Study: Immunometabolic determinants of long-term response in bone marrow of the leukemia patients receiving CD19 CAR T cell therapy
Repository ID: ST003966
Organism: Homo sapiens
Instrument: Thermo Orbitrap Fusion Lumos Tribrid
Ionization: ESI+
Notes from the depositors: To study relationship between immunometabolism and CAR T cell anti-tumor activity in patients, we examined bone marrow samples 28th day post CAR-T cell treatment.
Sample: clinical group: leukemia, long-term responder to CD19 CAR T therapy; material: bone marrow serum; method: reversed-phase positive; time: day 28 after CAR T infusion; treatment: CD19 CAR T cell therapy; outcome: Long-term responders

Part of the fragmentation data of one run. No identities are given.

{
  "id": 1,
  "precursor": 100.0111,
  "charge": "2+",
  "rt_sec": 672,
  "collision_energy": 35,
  "mz": [41.0384, 42.0336, 43.0177, 44.0129, 44.0211, 44.0493, 53.0383, 55.0540, 56.0493, 57.0444, 57.0570, 57.0696, 58.0285, 58.0649, 70.0648, 71.0727, 72.0442, 72.0805, 77.0414, 82.0648, 83.0851, 85.0883, 178.2872],
  "height": [27, 59, 292, 25, 34, 209, 47, 999, 55, 43, 61, 21, 48, 85, 88, 24, 45, 488, 42, 36, 84, 27, 72]
}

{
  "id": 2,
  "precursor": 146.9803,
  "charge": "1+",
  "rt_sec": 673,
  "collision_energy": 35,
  "mz": [64.9270, 91.0539, 105.9534, 119.0851, 123.9639, 146.9799],
  "height": [999, 52, 97, 42, 226, 28]
}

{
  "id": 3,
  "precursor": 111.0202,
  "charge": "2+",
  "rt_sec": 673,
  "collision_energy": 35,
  "mz": [42.0337, 43.0177, 58.9324, 75.9351, 79.4975, 85.9433, 88.5029, 91.0054, 93.9457, 97.5082, 100.0109, 102.9460, 109.0162, 115.9638, 116.9617, 117.9696, 134.9723, 152.9828, 157.9883],
  "height": [405, 29, 66, 175, 40, 29, 855, 38, 51, 362, 996, 21, 25, 23, 999, 30, 507, 22, 309]
}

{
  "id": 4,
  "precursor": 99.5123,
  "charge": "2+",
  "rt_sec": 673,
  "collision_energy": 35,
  "mz": [42.0337, 43.0177, 44.0129, 44.0493, 55.0540, 56.0492, 57.0571, 58.0284, 58.0649, 59.0601, 60.0441, 70.0649, 72.0805, 83.0852, 101.0593, 101.0707, 178.2835, 178.2935],
  "height": [277, 432, 29, 88, 501, 37, 36, 27, 45, 999, 352, 47, 218, 39, 34, 39, 42, 36]
}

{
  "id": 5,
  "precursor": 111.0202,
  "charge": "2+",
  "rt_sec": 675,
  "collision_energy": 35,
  "mz": [42.0337, 58.9324, 75.9351, 79.4974, 85.9432, 88.5028, 89.0045, 91.0054, 93.9456, 97.5081, 100.0108, 100.5125, 116.9615, 134.9720, 157.9879],
  "height": [344, 36, 137, 26, 24, 999, 36, 21, 29, 240, 495, 23, 765, 179, 82]
}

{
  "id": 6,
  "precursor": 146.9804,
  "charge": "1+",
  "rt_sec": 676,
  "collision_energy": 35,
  "mz": [64.9269, 91.0538, 105.9534, 119.0850, 123.9639, 146.9798],
  "height": [999, 51, 93, 44, 206, 38]
}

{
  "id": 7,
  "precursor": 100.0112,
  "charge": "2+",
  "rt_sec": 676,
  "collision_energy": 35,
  "mz": [41.0384, 42.0336, 43.0177, 44.0130, 44.0210, 44.0493, 53.0384, 55.0540, 56.0492, 57.0570, 58.0285, 58.0648, 70.0648, 71.0727, 72.0441, 72.0805, 77.0415, 82.0647, 83.0852, 85.0884, 178.2870],
  "height": [31, 60, 187, 30, 40, 218, 31, 999, 51, 64, 49, 85, 77, 26, 26, 444, 22, 21, 94, 29, 28]
}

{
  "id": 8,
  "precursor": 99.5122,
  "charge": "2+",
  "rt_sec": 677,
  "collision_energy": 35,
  "mz": [42.0337, 43.0177, 44.0493, 55.0540, 56.0492, 57.0571, 58.0285, 58.0649, 59.0601, 60.0441, 70.0648, 72.0805, 77.0415, 83.0852, 85.0881, 101.0705],
  "height": [249, 450, 90, 466, 24, 29, 24, 50, 999, 346, 46, 202, 25, 31, 24, 36]
}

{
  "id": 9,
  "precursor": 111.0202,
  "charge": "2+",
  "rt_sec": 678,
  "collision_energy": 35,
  "mz": [42.0337, 43.0177, 58.9324, 75.9351, 79.4975, 85.9433, 88.5030, 91.0055, 93.9457, 97.5082, 100.0109, 102.9459, 115.9638, 116.9617, 117.9695, 134.9723, 157.9883, 178.2847],
  "height": [425, 33, 53, 179, 38, 31, 907, 38, 53, 416, 999, 21, 22, 974, 29, 474, 323, 41]
}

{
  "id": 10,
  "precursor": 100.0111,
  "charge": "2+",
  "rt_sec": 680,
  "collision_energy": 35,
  "mz": [41.0385, 42.0337, 43.0177, 44.0130, 44.0211, 44.0493, 53.0385, 55.0540, 56.0493, 57.0445, 57.0571, 58.0286, 58.0523, 58.0649, 70.0648, 72.0442, 72.0805, 77.0415, 82.0649, 83.0852, 85.0885, 178.2858],
  "height": [41, 124, 321, 29, 59, 242, 38, 999, 120, 39, 56, 38, 44, 149, 95, 22, 494, 28, 74, 87, 26, 33]
}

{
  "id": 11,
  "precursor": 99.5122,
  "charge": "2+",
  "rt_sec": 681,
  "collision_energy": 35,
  "mz": [42.0337, 43.0177, 44.0130, 44.0493, 55.0540, 56.0493, 57.0571, 58.0285, 58.0649, 59.0602, 60.0442, 70.0648, 72.0805, 83.0851, 101.0594, 101.0706, 178.2855],
  "height": [207, 419, 21, 90, 434, 33, 39, 22, 36, 999, 268, 41, 207, 37, 21, 39, 30]
}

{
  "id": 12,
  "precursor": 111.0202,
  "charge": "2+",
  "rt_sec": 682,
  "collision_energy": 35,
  "mz": [42.0337, 43.0177, 58.9324, 75.9351, 79.4975, 85.9432, 88.5029, 89.0046, 93.9456, 97.5081, 100.0108, 100.5125, 102.9459, 116.9615, 134.9720, 157.9879],
  "height": [315, 29, 47, 202, 26, 38, 999, 29, 40, 241, 504, 26, 33, 822, 191, 82]
}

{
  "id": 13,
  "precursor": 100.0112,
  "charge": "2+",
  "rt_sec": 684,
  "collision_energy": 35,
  "mz": [41.0385, 42.0336, 43.0177, 44.0130, 44.0210, 44.0493, 53.0384, 55.0540, 56.0492, 57.0570, 58.0285, 58.0524, 58.0649, 59.0310, 70.0648, 72.0805, 75.0257, 77.0415, 82.0650, 83.0851, 85.0884, 178.2867],
  "height": [32, 69, 229, 37, 45, 218, 35, 999, 68, 72, 44, 46, 115, 31, 88, 501, 22, 43, 38, 96, 36, 29]
}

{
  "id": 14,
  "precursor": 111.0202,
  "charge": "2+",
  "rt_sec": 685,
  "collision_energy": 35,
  "mz": [42.0337, 43.0177, 58.9324, 75.9351, 79.4974, 85.9433, 88.5029, 91.0055, 93.9456, 97.5082, 100.0109, 102.9460, 116.9617, 117.9695, 134.9722, 157.9883, 178.2896],
  "height": [395, 51, 47, 176, 34, 32, 899, 40, 50, 396, 999, 23, 911, 31, 464, 292, 42]
}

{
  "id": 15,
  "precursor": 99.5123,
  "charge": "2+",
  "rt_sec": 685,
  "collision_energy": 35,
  "mz": [42.0337, 43.0177, 44.0493, 55.0540, 56.0493, 57.0571, 58.0649, 59.0601, 60.0441, 70.0648, 72.0805, 83.0853, 101.0706, 101.1151, 178.2900],
  "height": [215, 378, 88, 416, 26, 26, 37, 999, 248, 34, 183, 47, 47, 22, 94]
}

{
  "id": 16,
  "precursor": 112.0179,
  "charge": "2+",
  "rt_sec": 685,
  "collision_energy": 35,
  "mz": [42.0337, 58.9324, 75.9352, 79.4975, 85.9433, 88.5030, 89.0046, 91.0055, 93.9457, 97.5082, 100.0109, 100.5126, 102.9460, 109.0162, 112.0206, 116.9617, 117.9696, 134.9723, 157.9883],
  "height": [392, 65, 217, 30, 35, 856, 34, 30, 58, 355, 922, 75, 23, 24, 33, 999, 31, 531, 310]
}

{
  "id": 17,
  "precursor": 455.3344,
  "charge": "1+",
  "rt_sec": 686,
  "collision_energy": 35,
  "mz": [67.0540, 68.0729, 69.0696, 71.9359, 74.0961, 81.0695, 83.0853, 92.8693, 95.0851, 97.0644, 99.0439, 101.0594, 104.1144, 105.0693, 109.0647, 109.1009, 111.0436, 111.0801, 121.1008, 123.0412, 123.0801, 123.1165, 137.0568, 137.0956, 181.0839, 195.0999, 209.0777, 223.0954, 237.1094, 267.1197, 384.9569, 416.8037, 420.6961, 455.3336],
  "height": [14, 11, 22, 11, 14, 12, 16, 12, 30, 31, 12, 18, 11, 14, 14, 28, 17, 16, 19, 42, 35, 20, 16, 14, 11, 14, 37, 23, 16, 24, 12, 12, 13, 999]
}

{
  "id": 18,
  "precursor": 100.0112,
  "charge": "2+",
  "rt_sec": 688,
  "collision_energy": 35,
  "mz": [41.0384, 42.0336, 43.0177, 44.0210, 44.0493, 53.0383, 55.0540, 56.0493, 57.0571, 58.0285, 58.0649, 70.0648, 71.0726, 72.0805, 77.0416, 82.0650, 83.0852, 85.0882, 178.2876],
  "height": [29, 69, 166, 38, 183, 30, 999, 48, 60, 32, 94, 103, 22, 475, 29, 27, 88, 27, 174]
}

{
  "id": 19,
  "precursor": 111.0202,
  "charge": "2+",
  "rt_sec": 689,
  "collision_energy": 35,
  "mz": [42.0337, 43.0177, 58.9324, 70.0648, 75.9351, 79.4974, 85.9433, 88.5029, 93.9456, 97.0092, 97.5081, 100.0108, 102.9460, 116.9616, 134.9721, 157.9880, 178.2906],
  "height": [283, 35, 45, 32, 162, 30, 22, 999, 29, 22, 246, 502, 21, 757, 164, 87, 38]
}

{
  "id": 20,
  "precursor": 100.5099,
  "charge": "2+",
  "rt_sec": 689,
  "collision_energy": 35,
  "mz": [42.0337, 43.0177, 44.0493, 55.0540, 56.0493, 57.0571, 58.0285, 58.0649, 59.0601, 60.0441, 70.0648, 72.0805, 83.0852, 178.2844],
  "height": [180, 368, 83, 433, 27, 34, 20, 37, 999, 249, 35, 202, 31, 27]
}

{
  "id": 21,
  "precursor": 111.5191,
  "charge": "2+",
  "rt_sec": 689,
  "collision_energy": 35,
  "mz": [42.0337, 43.0177, 58.9324, 75.9351, 79.4975, 85.9432, 88.5029, 89.0045, 93.9457, 97.5081, 100.0108, 100.5126, 111.5188, 116.9616, 134.9720, 157.9880],
  "height": [290, 34, 34, 139, 26, 20, 999, 32, 28, 225, 477, 26, 105, 693, 163, 70]
}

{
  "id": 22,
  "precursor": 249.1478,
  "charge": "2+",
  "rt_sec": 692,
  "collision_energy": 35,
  "mz": [67.0540, 79.0540, 81.0697, 93.0698, 95.0489, 95.0852, 97.0643, 105.0697, 107.0853, 109.0646, 109.1008, 111.0436, 119.0852, 121.1010, 123.0798, 124.0866, 125.0899, 133.1013, 135.1162, 137.0961, 145.1002, 149.0956, 149.5865, 149.5948, 149.6048, 149.6148, 149.6252, 149.6348, 149.6438, 149.6516, 149.7235, 150.0992, 178.2903, 189.1276, 204.1379, 249.1477],
  "height": [446, 154, 426, 188, 161, 734, 174, 197, 283, 173, 739, 375, 401, 347, 405, 190, 379, 244, 188, 218, 157, 289, 243, 519, 792, 999, 714, 389, 273, 183, 147, 228, 269, 199, 185, 542]
}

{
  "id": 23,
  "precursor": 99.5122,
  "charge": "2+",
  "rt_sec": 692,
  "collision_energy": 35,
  "mz": [41.0259, 41.0385, 42.0337, 43.0177, 44.0130, 44.0210, 44.0493, 50.7251, 53.0385, 55.0540, 56.0492, 57.0570, 57.0697, 58.0285, 58.0523, 58.0648, 59.0602, 70.0648, 71.0728, 72.0442, 72.0804, 82.0648, 83.0852, 85.0883, 178.2836, 178.2936],
  "height": [21, 29, 204, 211, 33, 35, 234, 32, 26, 999, 84, 63, 31, 29, 84, 119, 28, 81, 25, 24, 517, 47, 94, 38, 61, 47]
}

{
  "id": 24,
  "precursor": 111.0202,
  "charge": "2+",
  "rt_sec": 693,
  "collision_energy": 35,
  "mz": [42.0337, 43.0177, 58.9324, 75.9351, 79.4974, 85.9432, 88.5029, 93.9456, 97.5081, 100.0108, 102.9460, 116.9616, 134.9721, 157.9880],
  "height": [279, 55, 40, 135, 22, 24, 999, 26, 249, 524, 20, 730, 179, 90]
}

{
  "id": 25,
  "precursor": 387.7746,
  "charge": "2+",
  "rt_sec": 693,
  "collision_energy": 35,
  "mz": [74.0962, 81.0696, 83.0852, 95.0852, 97.0645, 97.1009, 99.0438, 101.0594, 107.0852, 109.0645, 109.1008, 111.0801, 113.0593, 115.0749, 121.1007, 123.0800, 123.1164, 135.1166, 137.0958, 139.0749, 141.0906, 149.5930, 149.6023, 149.6126, 149.6229, 149.6322, 153.0910, 169.0854, 241.0210, 242.0189, 254.6442, 325.2006, 359.1455, 371.2049, 387.7756, 434.2437],
  "height": [232, 452, 312, 975, 999, 293, 374, 307, 269, 461, 647, 306, 533, 320, 488, 893, 387, 235, 395, 276, 226, 285, 512, 862, 600, 330, 274, 696, 389, 461, 287, 572, 249, 309, 255, 617]
}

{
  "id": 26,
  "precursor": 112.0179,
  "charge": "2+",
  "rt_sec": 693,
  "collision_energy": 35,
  "mz": [42.0337, 58.9324, 75.9351, 79.4974, 85.9433, 88.5028, 89.0045, 93.9456, 97.5081, 100.0108, 100.5125, 116.9615, 134.9720, 157.9880],
  "height": [277, 36, 124, 25, 25, 999, 44, 28, 255, 500, 37, 708, 166, 78]
}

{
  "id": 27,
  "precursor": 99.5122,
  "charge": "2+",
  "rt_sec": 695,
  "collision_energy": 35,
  "mz": [41.0385, 42.0337, 43.0177, 44.0130, 44.0210, 44.0493, 53.0384, 55.0540, 56.0492, 57.0445, 57.0571, 57.0697, 58.0285, 58.0649, 70.0648, 72.0805, 82.0649, 83.0852, 85.0885, 178.2909],
  "height": [26, 63, 190, 28, 32, 227, 29, 999, 49, 34, 71, 26, 36, 89, 87, 450, 30, 101, 27, 22]
}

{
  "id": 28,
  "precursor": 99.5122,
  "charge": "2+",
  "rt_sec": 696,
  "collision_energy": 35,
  "mz": [42.0337, 43.0177, 44.0130, 44.0493, 55.0540, 57.0570, 58.0648, 59.0601, 60.0441, 70.0649, 72.0805, 83.0852, 101.0706, 178.2815, 178.2913],
  "height": [194, 398, 21, 87, 416, 27, 33, 999, 290, 33, 200, 40, 38, 35, 145]
}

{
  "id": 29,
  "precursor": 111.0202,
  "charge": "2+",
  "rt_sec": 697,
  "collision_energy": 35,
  "mz": [42.0337, 43.0177, 55.0540, 58.9324, 75.9351, 79.4974, 85.9432, 88.5029, 93.9456, 97.5081, 100.0108, 116.9616, 134.9720, 157.9880, 178.2830, 178.2929],
  "height": [269, 65, 20, 30, 120, 24, 22, 999, 34, 231, 510, 639, 139, 61, 25, 33]
}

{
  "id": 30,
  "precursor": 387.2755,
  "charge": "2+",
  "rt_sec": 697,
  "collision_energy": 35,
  "mz": [74.0962, 81.0696, 83.0852, 89.0595, 95.0852, 97.0645, 99.0436, 101.0594, 107.0852, 109.0645, 109.1008, 111.0439, 111.0801, 113.0593, 115.0751, 121.1008, 123.0801, 123.1164, 127.0750, 137.0957, 149.5897, 149.5991, 149.6088, 149.6192, 149.6293, 149.6377, 149.6467, 153.0906, 169.0855, 267.1583, 325.1999, 353.1956, 359.1456, 371.2047, 434.2439, 490.2714],
  "height": [256, 393, 294, 239, 696, 851, 410, 319, 311, 463, 763, 251, 533, 511, 430, 474, 999, 329, 241, 335, 224, 448, 805, 806, 479, 259, 219, 222, 605, 231, 519, 247, 217, 272, 333, 220]
}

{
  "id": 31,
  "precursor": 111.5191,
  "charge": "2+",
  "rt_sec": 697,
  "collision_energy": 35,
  "mz": [42.0337, 43.0177, 58.9324, 75.9351, 79.4975, 85.9432, 88.5029, 89.0046, 91.0053, 93.9457, 97.5082, 100.0109, 100.5125, 111.5189, 116.9616, 134.9721, 157.9881],
  "height": [308, 53, 40, 133, 31, 25, 999, 40, 20, 40, 265, 508, 35, 123, 734, 172, 80]
}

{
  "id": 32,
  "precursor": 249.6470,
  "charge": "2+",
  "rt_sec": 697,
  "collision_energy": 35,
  "mz": [67.0539, 81.0695, 93.0696, 95.0852, 107.0852, 109.1008, 119.0853, 121.0643, 121.0882, 121.1010, 123.0799, 123.1164, 125.0899, 149.0956, 149.5643, 149.5921, 149.6009, 149.6108, 149.6214, 149.6310, 149.6394, 149.6668, 150.0992, 160.1117, 162.1273, 167.9827, 176.1067, 177.0906, 178.2858, 186.1267, 190.9986, 191.1061, 204.1378, 214.1220, 218.1536, 232.1328],
  "height": [367, 570, 225, 616, 166, 461, 139, 187, 345, 201, 308, 198, 159, 429, 142, 191, 451, 654, 570, 317, 166, 147, 145, 131, 486, 160, 239, 681, 131, 147, 209, 262, 999, 228, 163, 332]
}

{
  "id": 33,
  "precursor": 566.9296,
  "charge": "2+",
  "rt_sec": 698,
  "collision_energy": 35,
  "mz": [83.0852, 85.1009, 95.0852, 97.1009, 109.1008, 111.1165, 123.1165, 167.9823, 241.0212, 242.0192, 267.2679, 341.3045, 342.1960, 342.3079, 359.3150, 360.2064, 378.2171, 387.2750, 387.7749, 388.2745, 407.7880, 408.2888, 415.2346, 416.2331, 417.2340, 433.2452, 434.2436, 435.2444, 489.2712, 490.2699, 507.2817, 508.2803, 509.2808, 756.5295, 774.5406, 775.5417],
  "height": [100, 117, 322, 189, 199, 74, 110, 73, 84, 97, 235, 999, 197, 165, 74, 255, 94, 495, 639, 303, 60, 69, 100, 309, 64, 208, 553, 119, 73, 163, 102, 187, 60, 121, 153, 71]
}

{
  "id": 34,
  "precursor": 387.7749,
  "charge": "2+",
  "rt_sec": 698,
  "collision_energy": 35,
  "mz": [74.0963, 81.0694, 95.0852, 97.0644, 99.0438, 99.0801, 107.0852, 108.1213, 109.0645, 109.1008, 111.0802, 113.0594, 115.0751, 121.1008, 123.0802, 149.5705, 149.5858, 149.5931, 149.6010, 149.6091, 149.6178, 149.6260, 149.6340, 149.6413, 149.6490, 149.6795, 167.9822, 169.0854, 178.2910, 239.4769, 325.2003, 341.3033, 360.2062, 434.2430, 481.0381, 490.2697],
  "height": [209, 177, 380, 399, 205, 143, 160, 135, 186, 219, 162, 179, 173, 234, 339, 131, 143, 369, 685, 999, 908, 627, 366, 203, 159, 140, 170, 332, 181, 134, 197, 147, 141, 343, 137, 174]
}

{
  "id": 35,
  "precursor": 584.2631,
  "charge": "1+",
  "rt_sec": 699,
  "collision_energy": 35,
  "mz": [89.0595, 95.0852, 109.1008, 133.0856, 211.0861, 227.1176, 257.1278, 271.1074, 271.1440, 285.1227, 286.1308, 297.1227, 299.1387, 371.2269, 584.2623],
  "height": [22, 27, 29, 21, 73, 66, 25, 55, 40, 21, 421, 27, 999, 23, 100]
}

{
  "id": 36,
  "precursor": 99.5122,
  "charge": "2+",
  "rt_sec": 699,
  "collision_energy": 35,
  "mz": [41.0385, 42.0336, 43.0176, 44.0211, 44.0493, 45.6143, 50.3571, 50.5369, 50.7254, 53.0383, 54.5020, 55.0540, 56.0493, 57.0445, 57.0571, 58.0286, 58.0649, 58.8665, 68.1361, 70.0648, 71.0727, 72.0441, 72.0804, 78.5945, 82.0648, 83.0854, 85.0884, 93.3942, 102.5817, 111.6909, 172.9064, 178.2823, 178.2917],
  "height": [40, 86, 232, 30, 195, 20, 20, 20, 57, 33, 27, 999, 58, 46, 56, 25, 82, 24, 21, 77, 26, 25, 402, 24, 74, 58, 47, 22, 24, 22, 24, 31, 119]
}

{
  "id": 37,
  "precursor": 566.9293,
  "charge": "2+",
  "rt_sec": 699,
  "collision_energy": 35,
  "mz": [83.0852, 85.1008, 93.0695, 95.0852, 97.1008, 109.1008, 119.0852, 121.1008, 123.1164, 133.1008, 145.1008, 157.1006, 197.1321, 267.2676, 338.2593, 341.3044, 342.1951, 342.3075, 360.2057, 361.2086, 387.7750, 388.2743, 388.7750, 389.2745, 408.7871, 416.2326, 417.2341, 434.2437, 435.2444, 476.3639, 490.2700, 491.2708, 508.2799, 509.2802, 757.5322, 775.5427],
  "height": [137, 134, 128, 408, 246, 290, 198, 111, 128, 165, 220, 131, 118, 261, 199, 999, 145, 455, 227, 153, 242, 864, 498, 148, 179, 264, 256, 499, 433, 215, 158, 152, 231, 243, 130, 211]
}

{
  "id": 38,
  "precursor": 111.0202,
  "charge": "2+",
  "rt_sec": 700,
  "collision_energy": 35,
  "mz": [42.0337, 43.0177, 55.0540, 58.9324, 75.9351, 79.4975, 88.5029, 93.9456, 97.5081, 100.0109, 116.9616, 134.9721, 157.9881, 178.2857],
  "height": [241, 83, 32, 31, 132, 22, 999, 30, 201, 475, 570, 139, 54, 39]
}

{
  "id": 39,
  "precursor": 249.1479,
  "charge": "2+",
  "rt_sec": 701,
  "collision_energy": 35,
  "mz": [67.0539, 69.0696, 81.0695, 93.0695, 95.0490, 95.0851, 97.0643, 105.0695, 107.0852, 109.0643, 109.1007, 113.0593, 119.0849, 121.1007, 123.0800, 125.0899, 133.1008, 135.1162, 149.0958, 150.0990, 161.0956, 161.1318, 178.2852, 178.2948, 185.1324, 189.1269, 190.9980, 191.1060, 210.0105, 225.0424, 226.0425, 227.0213, 227.0395, 228.0219, 231.1380, 249.1476],
  "height": [94, 41, 159, 77, 41, 198, 41, 41, 85, 46, 134, 52, 100, 98, 117, 56, 110, 40, 68, 49, 60, 46, 231, 59, 44, 75, 66, 57, 83, 158, 999, 82, 86, 208, 56, 208]
}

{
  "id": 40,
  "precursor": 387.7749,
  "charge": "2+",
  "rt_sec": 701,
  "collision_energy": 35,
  "mz": [71.9042, 74.0961, 81.0696, 95.0851, 97.0645, 99.0438, 101.0591, 109.0645, 109.1007, 111.0435, 111.0801, 113.0593, 115.0749, 121.1008, 123.0800, 123.1164, 123.4469, 127.0750, 135.0801, 137.0958, 139.0751, 141.0908, 156.0588, 163.1108, 169.0854, 178.2909, 179.1065, 267.1584, 272.6642, 289.1784, 325.1999, 353.1945, 359.1460, 366.6728, 371.2266, 526.6585],
  "height": [229, 425, 325, 583, 816, 328, 287, 451, 500, 257, 509, 803, 633, 497, 999, 538, 211, 338, 282, 350, 367, 221, 210, 208, 941, 528, 323, 360, 216, 216, 380, 232, 294, 210, 275, 205]
}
